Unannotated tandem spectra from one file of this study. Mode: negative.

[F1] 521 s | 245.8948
61.988/69.1;199.902/30.6;202.079/10.6;245.895/100.0.

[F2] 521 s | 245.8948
61.988/64.3;153.909/2.1;199.902/29.7;202.079/10.7;245.895/100.0.

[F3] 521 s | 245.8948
61.988/72.5;199.902/34.5;202.079/10.8;245.895/100.0.

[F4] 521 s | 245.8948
61.988/64.2;199.902/29.0;202.079/14.4;245.895/100.0.

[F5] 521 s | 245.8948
61.988/67.8;199.902/29.8;202.079/9.5;245.895/100.0.

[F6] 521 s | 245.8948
61.988/74.5;199.902/32.2;202.079/18.5;245.895/100.0.

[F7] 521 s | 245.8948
61.988/81.0;199.902/34.9;202.079/16.3;245.895/100.0.

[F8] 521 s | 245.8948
61.988/76.4;199.902/32.3;245.895/100.0.

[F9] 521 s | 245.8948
61.988/77.4;245.895/100.0.

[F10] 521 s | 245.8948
61.988/75.0;245.895/100.0.

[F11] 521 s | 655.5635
202.079/100.0;655.567/34.8.

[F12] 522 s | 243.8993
186.906/20.3;188.904/8.6;243.899/100.0.

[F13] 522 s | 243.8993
61.988/64.9;197.906/31.9;202.079/16.7;203.083/2.2;243.899/100.0.

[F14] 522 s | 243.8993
61.988/65.2;151.914/2.0;197.906/32.3;202.079/11.6;243.899/100.0.

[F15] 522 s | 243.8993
61.988/65.6;197.906/29.7;202.079/7.6;243.899/100.0.

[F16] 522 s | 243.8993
61.988/64.8;197.906/33.0;202.079/16.5;203.082/2.7;243.899/100.0.

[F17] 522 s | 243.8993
61.988/61.3;197.906/29.6;202.079/12.4;203.082/2.6;243.899/100.0.

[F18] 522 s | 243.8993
61.988/69.8;197.906/33.7;202.079/13.4;243.899/100.0.

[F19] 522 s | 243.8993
61.988/71.7;197.906/30.1;202.079/9.6;243.899/100.0.

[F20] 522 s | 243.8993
61.988/74.5;197.906/34.4;202.079/13.9;243.899/100.0.

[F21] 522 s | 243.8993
61.988/73.7;197.906/30.8;243.899/100.0.

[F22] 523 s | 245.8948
61.988/100.0;245.895/25.1.

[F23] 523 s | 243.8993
61.988/100.0;197.906/17.3;202.079/7.9;243.899/28.2.

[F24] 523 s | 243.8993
61.988/100.0;243.899/26.2.

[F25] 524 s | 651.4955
202.079/100.0;651.495/86.6.

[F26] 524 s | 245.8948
61.988/66.3;199.902/29.6;202.079/15.9;203.082/2.7;245.895/100.0.

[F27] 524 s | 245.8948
61.988/79.2;199.902/32.4;202.079/13.3;245.895/100.0.

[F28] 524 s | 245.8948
61.988/69.5;199.902/29.4;202.079/13.2;245.895/100.0.

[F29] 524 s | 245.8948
61.988/82.1;199.902/36.4;202.079/15.7;245.895/100.0.

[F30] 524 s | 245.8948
61.988/77.7;199.902/31.8;202.079/12.0;245.895/100.0.
